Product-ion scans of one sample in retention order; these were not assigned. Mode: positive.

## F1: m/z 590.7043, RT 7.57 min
{181.049, 5} {209.030, 7} {209.196, 2} {268.122, 2} {322.174, 42} {323.133, 7} {381.197, 9} {393.165, 37} {394.194, 9} {407.127, 2}
{476.238, 4} {498.995, 2} {505.891, 3} {506.245, 16} {507.226, 5} {528.943, 2} {530.989, 100} {531.965, 26} {533.006, 7} {545.161, 3}
{547.062, 3} {556.949, 4} {558.046, 2} {558.892, 2} {563.388, 3} {570.949, 7} {572.034, 2} {573.198, 3} {587.898, 3}

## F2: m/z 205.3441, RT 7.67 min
{105.075, 2} {107.092, 17} {109.125, 37} {111.074, 4} {121.110, 37} {123.102, 20} {135.108, 51} {147.054, 2} {149.089, 100} {163.120, 38}
{176.941, 2}

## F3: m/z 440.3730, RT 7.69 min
{218.001, 2} {225.034, 4} {253.066, 10} {259.198, 3} {267.013, 3} {290.115, 11} {295.039, 3} {310.079, 3} {321.065, 19} {322.050, 3}
{323.083, 4} {325.970, 6} {327.123, 5} {338.072, 100} {339.097, 28} {340.063, 4} {349.098, 3} {351.151, 3} {354.112, 3} {360.011, 2}
{364.089, 3} {373.189, 3} {374.063, 5} {376.098, 2} {377.081, 4} {392.117, 9} {392.999, 7} {394.168, 6} {395.071, 2} {404.066, 6}
{405.144, 7} {406.053, 7} {412.150, 3} {421.178, 2} {422.075, 10} {423.246, 5}

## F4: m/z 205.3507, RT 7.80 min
{107.117, 13} {109.139, 39} {119.104, 3} {121.072, 34} {123.115, 22} {135.114, 43} {145.084, 3} {149.089, 100} {150.106, 3} {157.084, 4}
{161.036, 3} {162.872, 8} {163.102, 29} {177.053, 3} {185.820, 2}

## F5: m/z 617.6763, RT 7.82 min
{181.124, 7} {209.087, 16} {293.956, 5} {294.236, 3} {296.193, 7} {322.145, 87} {323.131, 19} {323.994, 2} {393.219, 29} {394.316, 4}
{409.235, 14} {420.732, 8} {421.217, 100} {422.229, 18} {518.097, 2} {544.979, 3} {554.968, 10} {555.942, 2} {558.995, 6} {571.995, 4}
{572.988, 22} {573.092, 3} {574.138, 6} {584.985, 16} {585.942, 9} {586.978, 49} {599.445, 2} {600.270, 2} {603.994, 15} {604.972, 2}

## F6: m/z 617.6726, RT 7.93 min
{181.109, 6} {182.058, 3} {209.068, 14} {294.011, 8} {296.069, 7} {322.136, 100} {323.133, 19} {393.224, 31} {394.266, 7} {405.218, 3}
{409.218, 10} {420.849, 10} {421.187, 89} {421.977, 6} {422.265, 12} {423.173, 5} {526.938, 6} {531.020, 4} {544.975, 5} {547.057, 3}
{554.873, 7} {555.079, 7} {555.952, 5} {558.976, 13} {559.895, 3} {572.097, 4} {573.000, 9} {583.331, 4} {584.890, 5} {586.002, 5}
{587.003, 94} {588.103, 6} {588.957, 5} {600.929, 4} {603.980, 26} {604.987, 8}

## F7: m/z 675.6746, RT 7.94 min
{302.061, 9} {303.165, 10} {306.094, 9} {374.206, 6} {416.144, 3} {433.201, 4} {500.319, 5} {520.192, 15} {521.160, 63} {522.144, 11}
{524.172, 12} {528.198, 3} {528.382, 4} {558.027, 3} {584.206, 6} {585.354, 26} {586.287, 7} {603.358, 14} {613.278, 15} {614.322, 6}
{629.373, 17} {630.208, 4} {630.410, 5} {631.308, 100} {632.259, 34} {633.211, 8} {637.798, 9} {639.295, 20} {640.331, 7} {646.105, 4}
{647.342, 13} {648.367, 4} {656.318, 5} {657.287, 81} {658.328, 27} {659.305, 5}

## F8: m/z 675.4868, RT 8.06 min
{302.107, 14} {520.275, 30} {521.130, 58} {521.359, 10} {522.248, 15} {529.314, 11} {552.647, 9} {585.315, 29} {603.327, 12} {610.928, 15}
{613.411, 13} {621.711, 11} {629.035, 23} {629.863, 11} {630.866, 17} {631.286, 100} {632.284, 32} {633.179, 9} {636.221, 13} {637.590, 16}
{638.213, 19} {638.758, 18} {639.259, 10} {640.197, 16} {640.886, 10} {643.039, 18} {644.025, 19} {644.977, 11} {645.964, 15} {647.196, 17}
{655.861, 14} {657.296, 63} {657.455, 18} {657.994, 13} {658.407, 37} {659.335, 25}

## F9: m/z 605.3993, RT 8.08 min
{342.975, 6} {421.189, 7} {501.029, 6} {506.197, 4} {514.922, 4} {528.934, 5} {530.058, 4} {531.052, 8} {534.080, 5} {534.345, 4}
{540.865, 4} {544.935, 12} {546.048, 24} {547.075, 21} {547.882, 4} {555.016, 8} {556.013, 6} {558.102, 4} {561.030, 63} {562.036, 17}
{563.006, 6} {567.328, 4} {567.816, 4} {568.200, 4} {571.982, 12} {572.999, 44} {574.049, 15} {574.931, 4} {582.965, 11} {585.900, 7}
{586.965, 100} {587.965, 33} {588.998, 5} {589.287, 12} {589.997, 22} {590.867, 4}

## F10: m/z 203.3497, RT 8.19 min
{105.064, 24} {107.096, 34} {109.054, 22} {119.064, 50} {121.135, 54} {123.117, 4} {133.075, 73} {135.168, 3} {136.991, 2} {145.147, 4}
{147.092, 94} {159.050, 6} {160.869, 9} {161.093, 74} {174.220, 4} {175.082, 100} {176.084, 2} {178.834, 8} {183.865, 2} {198.844, 12}

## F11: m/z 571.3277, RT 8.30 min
{496.955, 3} {510.990, 33} {512.000, 17} {513.078, 2} {528.025, 3} {538.997, 19} {539.981, 7} {540.948, 8} {541.973, 2} {555.972, 100}
{556.971, 38} {557.993, 6}

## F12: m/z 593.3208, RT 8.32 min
{371.022, 5} {471.928, 7} {478.897, 5} {488.902, 4} {489.908, 6} {493.865, 12} {506.078, 16} {515.928, 14} {517.803, 10} {518.975, 6}
{531.775, 7} {532.966, 11} {533.902, 10} {534.107, 6} {534.935, 12} {535.050, 6} {543.928, 6} {546.892, 56} {547.078, 13} {547.919, 17}
{549.956, 18} {551.896, 5} {560.975, 13} {561.256, 4} {561.952, 27} {562.962, 82} {563.745, 19} {563.867, 5} {564.153, 9} {564.937, 100}
{566.017, 31} {570.116, 7} {571.990, 5} {577.878, 24} {578.652, 6} {578.894, 15}

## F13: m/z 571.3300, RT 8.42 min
{437.186, 3} {497.065, 2} {511.061, 28} {511.994, 11} {513.031, 3} {528.004, 3} {539.017, 18} {539.994, 5} {541.003, 11} {541.963, 4}
{554.099, 8} {555.013, 14} {555.988, 100} {556.973, 31} {557.985, 7}

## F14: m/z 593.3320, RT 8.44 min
{482.178, 11} {490.112, 12} {491.076, 15} {494.314, 13} {507.182, 13} {512.291, 59} {513.290, 45} {518.995, 26} {530.160, 11} {532.058, 20}
{532.912, 14} {533.238, 23} {534.025, 25} {534.895, 12} {542.987, 11} {543.907, 17} {546.935, 74} {547.957, 20} {548.918, 20} {549.973, 23}
{550.981, 12} {557.299, 18} {557.732, 11} {559.902, 11} {561.026, 44} {561.995, 84} {562.950, 100} {563.886, 40} {565.001, 98} {565.945, 26}
{573.163, 17} {574.263, 12} {575.023, 43} {576.038, 14} {576.923, 35} {577.917, 36}

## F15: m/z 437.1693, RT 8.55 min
{155.084, 32} {219.014, 25} {259.108, 24} {274.006, 42} {277.180, 22} {280.022, 28} {295.079, 27} {303.030, 100} {304.104, 34} {314.243, 20}
{315.016, 30} {324.991, 19} {335.138, 23} {336.153, 48} {337.204, 18} {372.975, 28} {373.719, 30} {375.837, 40} {392.093, 28} {392.296, 19}
{393.117, 20} {393.973, 24} {397.273, 23} {400.987, 36} {402.020, 19} {406.000, 40} {408.069, 37} {410.018, 19} {412.318, 33} {418.367, 19}
{419.209, 73} {419.410, 25} {420.166, 27} {423.994, 19} {427.825, 19} {428.060, 25}

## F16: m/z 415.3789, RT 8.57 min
{119.076, 54} {120.046, 13} {133.046, 23} {227.061, 6} {241.921, 8} {253.210, 8} {258.805, 6} {277.000, 29} {280.093, 9} {293.150, 12}
{295.109, 32} {302.023, 9} {306.103, 8} {315.177, 11} {342.304, 12} {352.048, 35} {353.005, 8} {353.920, 8} {355.283, 10} {356.175, 29}
{367.303, 6} {369.970, 14} {371.978, 15} {372.123, 6} {372.799, 6} {379.467, 7} {384.173, 13} {386.362, 6} {396.159, 27} {397.094, 24}
{397.254, 10} {398.127, 100} {399.029, 6} {399.177, 7} {406.231, 7} {413.007, 9}

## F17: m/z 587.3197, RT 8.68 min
{302.974, 15} {304.056, 3} {330.982, 100} {331.970, 14} {512.964, 2} {523.039, 3} {526.999, 37} {527.992, 14} {554.959, 76} {555.937, 28}
{556.981, 6} {559.004, 4} {560.059, 3}

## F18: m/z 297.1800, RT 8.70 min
{105.105, 11} {107.096, 31} {109.081, 24} {111.061, 36} {121.112, 56} {123.092, 25} {125.058, 23} {127.063, 14} {131.085, 9} {133.049, 16}
{135.146, 13} {137.109, 30} {139.063, 17} {141.082, 35} {145.075, 10} {147.097, 10} {149.088, 35} {151.027, 14} {152.998, 14} {155.059, 19}
{163.106, 29} {167.096, 18} {168.991, 15} {173.104, 30} {181.073, 23} {182.976, 9} {184.051, 100} {191.093, 18} {221.043, 18} {223.139, 27}
{225.208, 17} {237.210, 25} {239.120, 9} {277.175, 58} {278.151, 32} {279.185, 9}

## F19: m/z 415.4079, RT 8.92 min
{117.045, 2} {119.079, 100} {120.082, 12} {127.020, 7} {133.065, 16} {134.075, 5} {151.038, 4} {246.993, 7} {277.033, 10} {279.083, 9}
{295.028, 34} {397.127, 21} {398.202, 4}

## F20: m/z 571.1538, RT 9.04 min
{437.176, 11} {509.024, 2} {511.039, 28} {512.008, 10} {513.008, 7} {527.987, 3} {537.977, 3} {538.994, 35} {540.007, 13} {540.989, 22}
{541.914, 3} {542.938, 2} {552.202, 3} {553.070, 3} {554.077, 3} {554.394, 2} {555.016, 14} {555.983, 100} {557.005, 27} {557.971, 10}
{560.481, 3} {569.228, 2}

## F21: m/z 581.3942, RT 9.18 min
{299.153, 10} {305.104, 47} {306.107, 12} {334.160, 34} {334.387, 11} {335.227, 11} {349.159, 21} {375.172, 100} {376.143, 15} {409.433, 8}
{419.242, 9} {425.192, 27} {426.053, 10} {430.149, 8} {437.117, 12} {438.227, 7} {453.092, 8} {464.710, 9} {490.241, 9} {519.977, 18}
{534.962, 10} {536.932, 16} {539.658, 9} {546.906, 11} {547.917, 39} {548.960, 8} {549.934, 12} {557.673, 9} {561.866, 8} {562.073, 9}
{562.344, 8} {562.975, 23} {563.324, 10} {563.949, 18} {564.326, 8} {565.994, 9}

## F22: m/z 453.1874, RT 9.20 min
{175.041, 21} {211.171, 18} {212.034, 100} {213.135, 18} {228.178, 18} {241.281, 41} {283.211, 14} {293.835, 17} {320.136, 32} {321.161, 32}
{363.956, 19} {364.201, 14} {366.836, 17} {378.336, 14} {380.027, 13} {380.303, 16} {393.210, 29} {395.428, 19} {406.058, 17} {407.293, 14}
{410.024, 14} {417.129, 17} {419.147, 14} {421.125, 20} {423.234, 16} {431.931, 19} {432.441, 23} {433.389, 55} {434.227, 22} {434.772, 30}
{435.206, 74} {436.002, 14} {436.328, 40} {437.772, 14} {438.709, 17} {446.116, 17}

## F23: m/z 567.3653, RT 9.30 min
{198.070, 3} {214.040, 19} {215.100, 9} {232.091, 30} {233.021, 4} {265.139, 3} {271.803, 2} {302.929, 2} {308.184, 3} {318.211, 100}
{319.199, 26} {354.265, 3} {355.215, 3} {369.061, 4} {381.138, 3} {420.866, 3} {421.286, 7} {422.340, 8} {433.118, 3} {437.127, 4}
{438.014, 4} {439.230, 4} {457.170, 4} {496.061, 3} {507.034, 5} {509.055, 4} {513.522, 3} {532.292, 4} {533.278, 3} {536.818, 2}
{548.124, 3} {548.870, 5} {549.321, 22} {550.286, 72} {551.321, 16} {553.954, 12}

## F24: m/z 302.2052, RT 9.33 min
{106.007, 10} {135.073, 10} {174.991, 9} {186.897, 5} {188.053, 5} {195.990, 5} {200.061, 6} {202.209, 9} {207.144, 8} {217.154, 9}
{220.250, 5} {221.209, 7} {222.022, 7} {227.083, 37} {228.119, 26} {229.151, 4} {230.248, 5} {240.216, 34} {242.272, 5} {255.184, 9}
{256.032, 12} {257.173, 12} {258.175, 25} {265.312, 4} {272.209, 6} {282.015, 11} {282.202, 14} {283.113, 100} {284.209, 56} {284.302, 9}
{285.183, 34} {288.086, 7}

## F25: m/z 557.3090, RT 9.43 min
{509.982, 2} {511.055, 3} {513.067, 4} {525.040, 35} {526.013, 32} {527.007, 10} {528.044, 2} {539.020, 100} {540.043, 29} {540.984, 8}

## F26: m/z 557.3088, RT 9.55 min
{513.078, 6} {514.102, 3} {522.984, 2} {523.967, 3} {525.034, 52} {526.046, 45} {526.977, 12} {528.035, 5} {528.959, 3} {539.028, 100}
{540.031, 34} {541.001, 15} {541.931, 5}

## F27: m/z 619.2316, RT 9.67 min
{214.145, 13} {215.056, 4} {232.105, 34} {233.112, 4} {261.213, 28} {262.309, 5} {283.112, 12} {301.107, 4} {317.233, 17} {335.270, 16}
{358.216, 7} {368.231, 4} {377.172, 6} {386.244, 19} {387.323, 7} {388.278, 7} {434.170, 4} {451.193, 7} {453.344, 14} {471.352, 15}
{472.366, 5} {477.222, 5} {554.938, 6} {556.024, 6} {559.002, 7} {573.482, 5} {582.258, 7} {586.997, 59} {588.038, 18} {588.948, 5}
{599.329, 33} {600.294, 100} {601.254, 32} {602.226, 10} {604.007, 23} {604.947, 8}

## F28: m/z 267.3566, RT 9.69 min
{109.022, 7} {121.116, 8} {123.060, 11} {130.053, 6} {140.116, 6} {147.178, 6} {149.115, 5} {154.996, 90} {159.070, 8} {163.140, 6}
{192.967, 6} {203.115, 5} {204.206, 15} {205.130, 11} {206.018, 17} {207.131, 7} {208.991, 11} {209.989, 23} {210.775, 37} {211.007, 100}
{218.772, 9} {224.945, 11} {226.085, 5} {229.087, 9} {239.105, 13} {245.771, 6} {247.174, 36} {248.172, 6} {249.148, 19} {250.116, 8}
{251.147, 9} {257.272, 5}

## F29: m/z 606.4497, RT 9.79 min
{218.057, 6} {308.112, 48} {309.133, 11} {326.150, 4} {336.118, 33} {337.117, 8} {393.171, 21} {394.164, 4} {421.216, 45} {422.210, 9}
{493.206, 39} {494.196, 9} {495.213, 2} {521.246, 100} {522.240, 26} {523.228, 5} {589.241, 2}

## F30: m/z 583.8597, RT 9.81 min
{168.086, 20} {186.081, 58} {196.076, 100} {197.108, 6} {214.087, 76} {215.104, 4} {285.742, 3} {286.172, 8} {314.184, 14} {318.196, 8}
{332.288, 5} {371.118, 14} {399.183, 26} {400.110, 4} {416.939, 8} {417.189, 6} {421.397, 3} {458.290, 7} {461.210, 3} {471.224, 37}
{472.191, 11} {499.201, 16} {500.245, 6} {516.428, 4} {522.867, 3} {538.149, 3} {548.716, 3} {549.088, 3} {556.043, 3} {556.292, 24}
{557.230, 3} {560.121, 3} {563.622, 3} {564.357, 3} {565.274, 5} {566.192, 7}

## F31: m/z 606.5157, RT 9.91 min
{218.048, 5} {247.112, 8} {280.027, 5} {308.088, 65} {309.079, 12} {322.177, 5} {326.069, 6} {336.136, 21} {337.104, 6} {340.280, 4}
{342.202, 6} {373.121, 4} {393.167, 35} {394.184, 6} {421.179, 25} {422.153, 7} {439.197, 6} {493.196, 100} {494.280, 18} {495.149, 8}
{507.189, 7} {521.247, 85} {522.181, 14} {540.908, 7} {543.290, 4} {547.844, 4} {569.908, 5} {570.405, 4} {572.924, 5} {573.984, 5}
{584.161, 4} {587.168, 5} {587.923, 5} {588.347, 14} {589.245, 27} {590.193, 4}

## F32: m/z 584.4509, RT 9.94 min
{168.020, 16} {186.120, 53} {196.062, 100} {197.126, 21} {214.126, 74} {215.153, 15} {371.203, 41} {372.217, 22} {399.151, 28} {417.103, 28}
{455.206, 16} {471.205, 62} {484.021, 20} {514.996, 15} {537.141, 16} {541.305, 17} {544.931, 23} {547.247, 19} {548.124, 29} {548.962, 15}
{554.405, 19} {554.558, 15} {556.272, 74} {557.728, 17} {562.026, 29} {562.681, 22} {563.571, 18} {564.612, 17} {565.318, 16} {566.260, 36}
{567.331, 34} {567.723, 15} {567.946, 19} {569.822, 17} {570.861, 19} {573.767, 16}

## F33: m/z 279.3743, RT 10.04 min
{107.093, 9} {109.093, 28} {121.089, 43} {123.102, 31} {125.111, 9} {131.054, 19} {135.090, 26} {137.079, 22} {138.999, 9} {145.112, 18}
{147.084, 14} {149.112, 29} {151.028, 9} {153.031, 10} {154.042, 23} {158.994, 19} {161.054, 13} {163.085, 36} {169.072, 13} {173.104, 23}
{177.061, 22} {179.117, 12} {180.005, 16} {181.026, 40} {191.073, 25} {194.990, 15} {201.132, 16} {204.998, 9} {208.081, 100} {209.122, 53}
{219.208, 18} {223.051, 25} {243.178, 58} {244.192, 11} {260.108, 9} {261.216, 39}

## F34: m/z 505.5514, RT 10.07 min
{255.080, 15} {299.139, 77} {300.162, 7} {303.923, 8} {304.119, 6} {305.089, 40} {306.162, 5} {332.139, 10} {337.172, 7} {348.150, 19}
{349.164, 100} {350.146, 15} {351.093, 13} {375.234, 5} {377.207, 13} {441.896, 5} {445.116, 8} {445.785, 6} {446.911, 7} {460.000, 5}
{464.508, 7} {465.180, 5} {466.145, 5} {469.023, 15} {470.059, 5} {478.212, 6} {480.084, 7} {483.454, 5} {486.146, 13} {486.902, 10}
{487.184, 29} {487.678, 7} {487.998, 19} {488.268, 32} {489.221, 20} {497.085, 17}

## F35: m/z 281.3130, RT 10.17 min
{107.122, 3} {108.075, 6} {109.088, 14} {110.041, 12} {114.991, 18} {119.021, 2} {121.031, 15} {123.145, 8} {125.055, 35} {131.865, 5}
{133.030, 5} {135.037, 6} {136.084, 6} {137.031, 9} {138.959, 8} {141.022, 4} {143.020, 2} {151.062, 15} {152.995, 44} {155.143, 15}
{155.959, 5} {163.084, 6} {167.096, 34} {168.033, 100} {169.052, 6} {173.053, 4} {177.132, 14} {181.147, 3} {195.053, 6} {209.084, 6}
{233.053, 14} {243.178, 4} {264.241, 4}

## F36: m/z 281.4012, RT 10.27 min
{109.098, 21} {112.082, 7} {118.993, 12} {121.072, 20} {123.138, 14} {125.072, 93} {126.015, 20} {126.836, 8} {135.077, 17} {137.087, 18}
{147.021, 8} {149.049, 8} {150.835, 18} {151.124, 10} {153.053, 30} {153.928, 8} {155.046, 7} {163.111, 13} {167.002, 32} {168.027, 100}
{169.138, 28} {177.074, 10} {179.964, 23} {198.178, 7} {204.904, 14} {209.178, 16} {209.866, 10} {211.053, 10} {233.179, 15} {245.241, 18}
{247.189, 29} {248.268, 9} {251.990, 7} {253.053, 15} {264.092, 16} {265.243, 29}

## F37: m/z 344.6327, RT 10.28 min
{102.083, 29} {118.009, 4} {120.089, 100} {121.092, 5} {159.115, 3} {204.960, 5} {244.927, 2} {261.928, 2} {282.279, 6} {283.268, 6}
{285.272, 4} {298.280, 9} {299.324, 4} {300.269, 59} {301.326, 9} {303.300, 3} {308.147, 4} {317.179, 2} {328.331, 4} {334.055, 4}

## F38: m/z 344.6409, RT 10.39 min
{102.040, 50} {118.029, 14} {120.074, 100} {168.116, 17} {173.063, 18} {177.055, 14} {184.172, 30} {187.195, 23} {240.176, 36} {244.919, 82}
{269.752, 14} {274.803, 13} {283.033, 11} {283.268, 12} {296.062, 12} {298.249, 53} {300.310, 40} {301.227, 42} {307.141, 18} {314.913, 16}
{324.829, 12} {325.141, 21} {326.203, 57} {327.150, 39} {328.053, 12} {336.662, 16} {342.897, 10}

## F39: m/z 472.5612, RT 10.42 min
{274.064, 2} {313.131, 2} {316.134, 18} {317.191, 2} {332.139, 3} {359.184, 7} {368.252, 2} {411.108, 4} {413.388, 2} {426.795, 2}
{435.104, 2} {436.215, 3} {438.277, 3} {440.137, 2} {453.222, 8} {454.267, 100} {455.253, 45} {456.279, 6} {465.100, 3}

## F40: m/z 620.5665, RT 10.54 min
{232.119, 4} {249.291, 4} {280.080, 14} {294.077, 8} {308.108, 30} {309.132, 7} {322.049, 18} {323.111, 8} {326.080, 6} {340.162, 7}
{350.114, 5} {352.247, 4} {393.129, 7} {399.147, 4} {435.226, 13} {440.138, 6} {493.204, 46} {494.225, 9} {507.190, 100} {508.193, 23}
{508.365, 6} {521.259, 6} {530.868, 5} {534.219, 5} {535.228, 13} {535.744, 4} {536.276, 4} {567.741, 4} {574.903, 4} {584.264, 4}
{602.439, 6} {603.360, 12} {603.668, 3} {604.090, 4} {612.302, 10} {613.153, 11}

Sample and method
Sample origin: Fungi
Instrument: amaZon X
Preparation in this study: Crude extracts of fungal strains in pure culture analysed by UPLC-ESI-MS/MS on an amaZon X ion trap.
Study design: Crude extracts of many fungal strains isolated from plant root endosphere were profiled by UPLC-ESI-MS/MS for chemotaxonomy. Each run is a different strain in pure culture.
Sample: method: UPLC-ESI-MS/MS, amaZon X; material: crude extract of pure fungal culture; setting: root endosphere isolate
Dataset: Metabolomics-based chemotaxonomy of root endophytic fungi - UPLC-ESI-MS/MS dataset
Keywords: Endophytes, Fungi
Repository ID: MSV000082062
